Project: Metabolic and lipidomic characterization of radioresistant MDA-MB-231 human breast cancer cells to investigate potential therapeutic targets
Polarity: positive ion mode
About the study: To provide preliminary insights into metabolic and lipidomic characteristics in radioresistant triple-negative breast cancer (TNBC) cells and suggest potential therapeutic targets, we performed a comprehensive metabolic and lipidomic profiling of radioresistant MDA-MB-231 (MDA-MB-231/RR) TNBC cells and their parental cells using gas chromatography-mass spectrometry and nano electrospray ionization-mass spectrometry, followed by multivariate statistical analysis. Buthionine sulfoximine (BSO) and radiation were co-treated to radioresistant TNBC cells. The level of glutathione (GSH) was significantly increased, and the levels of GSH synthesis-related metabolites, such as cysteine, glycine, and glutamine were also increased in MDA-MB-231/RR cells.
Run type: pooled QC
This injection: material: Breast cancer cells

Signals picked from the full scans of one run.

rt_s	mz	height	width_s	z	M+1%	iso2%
64	793.4	1.2e4	2	-	-	-
64	600.5	1.2e4	4	-	-	-
64	1071.5	1.2e4	3	-	-	-
64	707.4	1.2e4	3	-	-	-
64	705.7	1.1e4	1	-	-	-
64	677.4	1.1e4	3	-	-	-
64	782.5	2.3e4	4	1	75	-
64	577.9	2.3e4	3	-	-	-
64	735.3	1.3e4	4	-	-	-
64	1053.7	1.3e4	3	-	-	-
64	811.3	1.2e4	4	-	-	-
64	550.6	1.2e4	3	-	-	-
64	600.2	1.1e4	2	-	-	-
64	1009.1	2.3e4	4	-	-	-
64	985.3	2.0e4	2	1	60	-
64	1035.2	1.9e4	5	1	75	-
64	805.5	1.8e4	3	-	-	-
64	592.1	1.8e4	15	-	-	-
64	733.1	1.7e4	2	-	-	-
64	563.9	1.6e4	3	-	-	-
64	783.2	1.5e4	1	-	-	-
64	775.8	1.5e4	2	-	-	-
64	1008.6	1.3e4	4	-	-	-
64	612.5	1.3e4	2	-	-	-
64	632.3	1.2e4	1	-	-	-
64	897.6	1.1e4	2	-	-	-
64	894.5	1.1e4	1	-	-	-
64	595.5	1.8e4	2	-	-	-
64	811.6	1.8e4	1	-	-	-
64	831.7	1.5e4	10	-	-	-
64	562.5	1.5e4	3	-	-	-
64	808.2	1.5e4	4	-	-	-
64	748.0	1.4e4	4	-	-	-
64	598.4	1.3e4	4	-	-	-
64	931.9	1.2e4	1	-	-	-
64	770.3	1.1e4	2	-	-	-
64	579.0	2.4e4	3	-	-	-
64	746.5	2.4e4	3	-	-	-
64	608.0	2.0e4	8	-	-	-
64	759.5	2.0e4	5	-	-	-
64	808.5	1.8e4	5	-	-	-
64	576.2	1.6e4	6	-	-	-
64	616.9	1.6e4	9	1	57	-
64	794.3	1.4e4	6	-	-	-
64	824.4	1.4e4	3	-	-	-
64	537.0	1.3e4	3	-	-	-
64	828.3	1.3e4	6	-	-	-
64	1033.4	1.2e4	2	-	-	-
64	1028.1	1.2e4	1	-	-	-
64	750.2	1.1e4	3	-	-	-
64	774.4	1.6e4	4	-	-	-
64	686.1	1.6e4	3	-	-	-
64	684.0	1.6e4	4	-	-	-
64	1169.2	1.3e4	4	-	-	-
64	598.0	1.3e4	4	-	-	-
64	1069.9	1.3e4	1	-	-	-
64	575.1	1.3e4	3	-	-	-
64	1102.3	1.2e4	2	-	-	-
64	671.1	1.1e4	3	-	-	-
64	1071.8	1.1e4	3	-	-	-
64	734.5	2.4e4	4	-	-	-
64	768.4	2.2e4	4	-	-	-
64	774.5	2.1e4	11	-	-	-
64	532.2	2.1e4	8	-	-	-
64	595.9	1.7e4	6	-	-	-
64	895.9	1.7e4	3	-	-	-
64	780.5	1.6e4	2	1	70	-
64	480.6	1.5e4	8	-	-	-
64	776.4	1.4e4	2	1	67	-
64	772.5	1.3e4	4	-	-	-
64	837.4	1.3e4	2	-	-	-
64	523.0	1.2e4	1	-	-	-
64	1041.0	1.2e4	4	-	-	-
64	640.8	1.2e4	5	-	-	-
64	1054.0	1.1e4	2	-	-	-
64	592.8	2.4e4	7	-	-	-
64	532.0	2.1e4	4	-	-	-
64	733.7	2.1e4	4	-	-	-
64	824.4	1.8e4	16	-	-	-
64	798.0	1.7e4	2	-	-	-
64	703.6	1.7e4	3	-	-	-
64	591.4	1.5e4	2	-	-	-
64	564.8	1.4e4	4	-	-	-
64	812.6	1.4e4	2	-	-	-
64	504.7	1.4e4	4	-	-	-
64	822.0	1.4e4	6	-	-	-
64	704.2	1.4e4	3	-	-	-
64	580.6	1.3e4	4	-	-	-
64	835.9	1.3e4	3	-	-	-
64	1055.8	1.2e4	3	-	-	-
64	599.8	1.2e4	3	-	-	-
64	830.5	1.1e4	2	-	-	-
65	592.5	2.2e4	5	-	-	-
65	720.0	2.1e4	1	-	-	-
65	822.8	1.9e4	4	-	-	-
65	599.0	1.7e4	5	-	-	-
65	772.9	1.7e4	2	-	-	-
65	791.1	1.4e4	4	-	-	-
65	836.5	1.4e4	3	-	-	-
65	628.3	1.1e4	1	-	-	-
65	614.8	1.6e4	6	-	-	-
65	730.5	1.3e4	4	1	70	-
65	596.9	1.2e4	6	-	-	-
65	833.9	1.8e4	7	-	-	-
65	893.0	1.6e4	1	-	-	-
65	575.7	1.4e4	7	-	-	-
65	896.4	1.3e4	2	-	-	-
65	897.2	1.3e4	2	-	-	-
65	833.4	1.3e4	2	-	-	-
65	707.4	1.3e4	5	-	-	-
65	1015.7	1.1e4	2	-	-	-
65	987.5	1.4e4	2	-	-	-
65	745.6	1.3e4	3	-	-	-
65	680.1	1.2e4	3	-	-	-
65	536.9	1.1e4	3	-	-	-
65	821.7	1.1e4	2	-	-	-
65	1009.4	2.3e4	4	-	-	-
65	731.9	1.8e4	3	-	-	-
65	615.6	1.7e4	5	-	-	-
65	626.0	1.4e4	2	-	-	-
65	1042.4	1.4e4	6	-	-	-
65	600.8	1.3e4	5	-	-	-
65	1056.1	1.3e4	5	-	-	-
65	579.9	1.3e4	4	-	-	-
65	616.7	1.3e4	6	-	-	-
65	1034.0	1.2e4	1	-	-	-
65	671.7	1.1e4	1	-	-	-
65	1019.5	1.1e4	1	-	-	-
65	1033.0	1.1e4	1	-	-	-
65	782.6	2.1e4	5	-	-	-
65	816.5	1.9e4	5	-	-	-
65	611.8	1.8e4	5	-	-	-
65	685.1	1.7e4	5	-	-	-
65	777.2	1.3e4	6	-	-	-
65	1027.9	1.1e4	5	-	-	-
65	613.8	1.1e4	5	-	-	-
65	799.8	2.3e4	7	-	-	-
65	832.9	1.6e4	5	-	-	-
65	894.8	1.6e4	7	-	-	-
65	641.0	1.5e4	10	-	-	-
65	504.5	1.4e4	6	-	-	-
65	1168.1	1.2e4	5	-	-	-
65	813.6	1.2e4	7	-	-	-
65	565.3	1.1e4	2	-	-	-
66	577.9	1.9e4	1	-	-	-
66	799.0	1.9e4	11	-	-	-
66	608.2	1.8e4	3	-	-	-
66	794.7	1.6e4	2	-	-	-
66	686.1	1.4e4	6	-	-	-
66	1013.9	1.4e4	1	-	-	-
66	1043.3	1.3e4	5	-	-	-
66	624.6	1.2e4	6	-	-	-
66	1043.8	1.2e4	4	1	77	-
66	762.9	1.9e4	2	-	-	-
66	810.5	1.7e4	5	-	-	-
66	580.2	1.7e4	4	-	-	-
66	1040.4	1.5e4	4	1	85	-
66	704.7	1.4e4	3	-	-	-
66	1033.7	1.3e4	4	-	-	-
66	790.7	1.3e4	4	-	-	-
66	533.1	1.2e4	5	-	-	-
66	844.1	1.1e4	1	-	-	-
66	813.0	1.1e4	3	-	-	-
66	824.8	1.8e4	11	-	-	-
66	815.6	1.7e4	5	-	-	-
66	808.4	1.7e4	11	-	-	-
66	825.6	1.6e4	5	-	-	-
66	776.1	1.4e4	7	-	-	-
66	630.8	1.3e4	9	-	-	-
66	773.8	1.2e4	6	-	-	-
66	1032.2	1.2e4	2	-	-	-
66	577.6	2.0e4	4	-	-	-
66	817.7	1.9e4	4	-	-	-
66	783.9	1.5e4	5	-	-	-
66	806.2	1.4e4	6	-	-	-
66	896.3	1.4e4	5	-	-	-
66	598.1	1.3e4	3	-	-	-
66	614.3	1.2e4	3	-	-	-
66	1015.4	1.1e4	0	-	-	-
66	1042.8	1.3e4	4	-	-	-
66	944.8	1.2e4	1	-	-	-
66	705.4	1.2e4	4	-	-	-
66	763.6	1.1e4	1	-	-	-
66	508.7	2.1e4	5	-	-	-
66	823.2	1.9e4	4	-	-	-
66	615.0	1.8e4	12	-	-	-
66	576.2	1.6e4	2	-	-	-
66	627.4	1.6e4	3	-	-	-
66	580.6	1.3e4	4	-	-	-
66	834.9	1.3e4	5	-	-	-
66	632.7	1.3e4	2	-	-	-
66	594.2	2.2e4	3	-	-	-
66	815.3	2.0e4	8	-	-	-
66	611.8	1.8e4	6	-	-	-
66	735.4	1.6e4	6	-	-	-
66	1039.7	1.2e4	6	-	-	-
66	576.3	2.2e4	9	-	-	-
66	718.5	1.9e4	6	1	47	-
66	1041.9	1.6e4	4	-	-	-
66	670.9	1.5e4	1	-	-	-
